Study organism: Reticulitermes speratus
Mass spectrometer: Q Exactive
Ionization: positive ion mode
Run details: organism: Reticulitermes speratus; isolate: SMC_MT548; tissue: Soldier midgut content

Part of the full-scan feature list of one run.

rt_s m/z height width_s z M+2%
2789 788.448 4.3e4 17 1 -
2789 663.454 2.9e4 172 - -
2789 481.937 2.9e4 17 - -
2789 267.159 2.6e4 50 - -
2790 293.884 3.5e4 336 - -
2790 858.689 2.6e4 21 - -
2792 891.742 2.8e4 21 - -
2792 262.069 2.4e4 23 - -
2794 304.192 3.2e4 26 - -
2794 304.225 3.0e4 26 - -
2794 350.060 2.8e4 13 - -
2794 834.240 2.5e4 192 - -
2797 682.672 4.7e4 10 - -
2800 952.819 1.2e5 11 1 -
2800 879.742 5.3e4 10 - -
2800 304.234 4.9e4 63 - -
2802 593.598 2.4e4 55 - -
2804 907.716 7.8e4 22 1 23
2804 554.870 2.6e4 32 - -
2806 537.536 2.4e4 23 - -
2808 229.143 2.5e4 156 - -
2810 287.205 2.4e4 88 - -
2811 817.670 4.6e4 24 1 -
2813 952.819 9.3e4 9 1 -
2813 246.170 3.7e4 149 - -
2813 375.007 3.0e4 56 - -
2813 265.144 2.5e4 46 - -
2815 330.008 3.2e4 43 - -
2815 431.238 2.5e4 26 - -
2815 356.279 2.3e4 70 - -
2817 549.489 1.0e5 9 1 -
2817 687.202 5.2e4 27 - -
2817 929.759 4.3e4 7 - -
2817 265.216 2.3e4 188 - -
2817 614.181 2.3e4 65 - -
2819 270.279 2.8e4 132 - -
2819 581.830 2.4e4 42 - -
2819 395.142 2.3e4 63 - -
2819 238.188 2.3e4 51 - -
2821 285.206 4.5e4 75 - -
